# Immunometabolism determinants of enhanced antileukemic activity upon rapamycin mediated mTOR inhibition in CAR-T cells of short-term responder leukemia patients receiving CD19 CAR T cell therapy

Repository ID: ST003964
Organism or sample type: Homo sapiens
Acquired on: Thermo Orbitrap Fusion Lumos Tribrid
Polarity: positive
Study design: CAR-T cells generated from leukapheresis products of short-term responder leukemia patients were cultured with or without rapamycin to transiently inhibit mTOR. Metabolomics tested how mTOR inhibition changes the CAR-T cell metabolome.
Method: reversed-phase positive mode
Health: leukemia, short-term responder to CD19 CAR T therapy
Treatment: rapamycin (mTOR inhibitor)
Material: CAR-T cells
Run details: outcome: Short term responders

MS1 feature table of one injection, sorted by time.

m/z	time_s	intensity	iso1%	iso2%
202.0325	133	9.3e5	-	-
344.0275	133	7.0e5	14	-
389.1317	133	6.9e5	27	-
289.0751	133	6.6e5	11	-
221.9761	133	6.0e5	-	-
429.0894	133	5.3e5	17	-
235.0077	133	5.2e5	-	-
285.0907	133	4.5e5	-	-
145.0410	133	4.4e5	-	-
122.0331	133	3.6e5	-	-
287.0794	133	3.2e5	-	-
218.0049	134	1.3e6	8	19
167.0229	134	7.3e5	-	-
211.9916	134	6.6e5	-	-
191.0339	134	6.4e5	-	-
334.0432	134	5.4e5	-	-
340.0562	134	4.3e5	-	-
339.0486	134	4.2e5	-	-
201.9905	134	3.5e5	-	-
411.0790	134	3.0e5	19	-
442.0557	134	2.9e5	-	-
298.0226	134	5.1e5	-	-
305.0424	134	4.3e5	-	-
306.0421	134	3.6e5	-	-
418.0786	134	3.5e5	-	-
105.0484	135	1.8e6	5	-
103.0359	135	5.5e5	-	-
419.0675	135	3.1e5	-	-
226.0840	136	1.4e6	7	-
104.0422	136	8.2e5	-	-
322.0769	136	6.7e5	14	-
203.0080	136	3.7e5	-	-
198.0526	136	3.6e5	-	-
365.1289	137	4.0e5	-	-
132.1018	138	5.2e5	-	-
137.9869	139	5.6e5	-	-
140.9820	139	3.9e5	-	-
128.9507	139	1.1e6	-	-
130.9664	139	7.7e5	-	-
198.0874	139	2.9e5	-	-
125.9862	140	7.9e5	-	-
128.0192	140	5.9e5	-	-
137.1325	141	5.6e5	-	-
135.9453	141	5.2e5	-	-
295.9765	141	3.6e5	-	-
182.9852	145	1.4e6	-	-
118.0862	147	1.6e6	-	-
156.9660	147	5.2e5	-	-
176.9720	147	4.5e5	-	-
140.9821	147	4.3e5	-	-
128.9507	148	1.1e6	-	-
138.9860	148	5.3e5	-	-
122.0964	148	2.9e5	-	-
126.1365	148	7.1e5	-	-
128.0192	148	5.7e5	-	-
130.9664	151	7.5e5	-	-
128.0192	151	6.1e5	-	-
135.9453	152	5.8e5	-	-
137.1325	153	5.5e5	-	-
116.9662	154	1.1e6	-	-
136.0618	154	4.8e5	-	-
122.0964	154	3.0e5	-	-
128.9508	156	1.1e6	-	-
126.1364	157	5.9e5	-	-
137.1325	158	6.0e5	-	-
123.0804	159	4.9e5	-	-
128.9507	161	1.1e6	-	-
126.1365	162	5.5e5	-	-
116.9662	163	1.1e6	-	-
123.0804	163	4.5e5	-	-
130.0079	164	3.2e5	-	-
137.1324	164	5.6e5	-	-
110.0087	164	4.5e5	-	-
126.1364	165	5.4e5	-	-
122.0964	165	2.8e5	-	-
148.9768	166	2.8e5	-	-
138.9860	166	5.4e5	-	-
128.0193	168	6.5e5	-	-
128.9508	169	1.1e6	-	-
125.9862	169	9.3e5	-	-
130.9664	169	7.8e5	-	-
137.9869	169	6.5e5	-	-
167.1630	169	5.8e5	11	-
137.1325	171	5.7e5	-	-
140.9821	171	4.3e5	-	-
130.0079	171	3.3e5	-	-
159.9691	171	9.5e5	-	-
123.0804	171	5.2e5	-	-
114.9713	171	4.6e5	-	-
126.1364	171	4.4e5	-	-
118.9426	173	3.8e5	-	-
130.9664	174	7.1e5	-	-
128.0192	178	6.2e5	-	-
125.9862	179	9.2e5	-	-
137.1325	179	5.9e5	-	-
123.0804	179	5.1e5	-	-
116.9662	182	1.2e6	-	-
130.9664	182	7.6e5	-	-
110.0087	182	4.4e5	-	-
137.1325	184	6.1e5	-	-
126.1364	184	4.0e5	-	-
232.9803	184	3.5e5	-	-
269.0881	187	1.1e6	11	-
291.0702	187	8.3e5	14	-
126.1364	187	4.2e5	-	-
118.9426	188	4.8e5	-	-
125.9862	189	9.3e5	-	-
102.9703	189	3.1e5	-	-
128.0193	189	6.7e5	-	-
137.9869	189	5.5e5	-	-
140.9821	189	3.9e5	13	-
236.9388	190	8.1e5	-	-
135.9454	190	9.4e5	-	-
126.1364	191	4.1e5	-	-
125.9862	192	9.4e5	-	-
102.9702	192	2.9e5	-	-
137.1325	193	6.1e5	-	-
140.9821	194	4.5e5	-	-
110.0087	194	4.2e5	-	-
135.9453	196	9.3e5	-	-
130.9664	196	7.2e5	-	-
118.9426	196	4.9e5	-	-
137.1325	197	6.5e5	-	-
125.9862	198	8.8e5	-	-
126.1364	199	3.5e5	-	-
107.9504	199	2.9e5	-	-
116.9661	200	1.4e6	-	-
128.9508	200	1.1e6	4	-
135.9454	200	1.0e6	-	-
137.9869	200	5.7e5	-	-
118.0862	201	1.6e6	-	-
126.1364	201	3.4e5	-	-
130.9664	203	7.0e5	-	-
102.9702	203	3.2e5	-	-
116.9662	203	1.4e6	-	-
118.9426	203	6.0e5	-	-
123.0804	205	5.0e5	-	-
217.9596	206	3.4e5	-	-
125.9862	207	8.9e5	5	-
137.1325	207	6.2e5	-	-
102.9702	207	3.2e5	-	-
118.9426	208	6.1e5	-	-
126.1364	208	3.5e5	-	-
137.1325	209	6.4e5	-	-
110.0087	211	4.6e5	-	-
102.9702	211	3.5e5	-	-
135.9454	213	1.2e6	-	-
137.9869	213	5.9e5	-	-
137.1325	213	6.0e5	-	-
118.9426	218	7.4e5	-	-
137.1325	218	6.3e5	-	-
140.9821	218	4.5e5	-	-
137.9869	221	5.7e5	-	-
130.9664	222	6.3e5	-	-
123.0804	222	4.6e5	-	-
116.9662	222	1.6e6	-	-
102.9702	223	3.5e5	-	-
123.0804	224	4.8e5	-	-
137.1325	225	6.1e5	-	-
125.9862	226	9.5e5	-	-
128.0192	226	6.6e5	-	-
143.9968	226	3.0e5	-	-
137.9869	226	5.4e5	-	-
102.9702	229	3.4e5	-	-
118.9426	230	8.6e5	-	-
140.9821	230	3.9e5	-	-
135.9454	231	1.3e6	-	-
130.9664	231	6.7e5	-	-
137.1325	231	6.2e5	-	-
123.0804	231	5.0e5	-	-
102.9702	231	3.8e5	-	-
125.9862	233	9.2e5	-	-
128.0192	233	6.5e5	-	-
163.9403	234	1.1e6	-	-
137.1325	234	6.4e5	-	-
118.9426	235	7.8e5	-	-
102.9702	235	3.6e5	-	-
107.9504	236	3.7e5	-	-
137.1325	238	6.4e5	-	-
118.9426	238	9.1e5	-	-
128.9508	239	9.3e5	-	-
110.0087	240	4.5e5	-	-
140.9821	240	3.7e5	-	-
130.9664	240	6.6e5	-	-
102.9702	240	4.2e5	-	-
123.0804	241	4.7e5	-	-
135.9454	243	1.5e6	-	-
113.0597	243	3.3e5	-	-
163.9403	244	1.2e6	-	-
138.9860	244	4.9e5	-	-
102.9702	245	4.0e5	-	-
184.9856	246	6.0e5	-	-
140.9821	246	3.9e5	-	-
137.1325	249	6.7e5	-	-
102.9702	250	4.5e5	-	-
163.9402	252	1.4e6	-	-
136.9532	258	3.4e5	-	-
113.9637	259	1.8e6	-	-
128.0192	259	6.5e5	-	-
102.9703	259	5.2e5	-	-
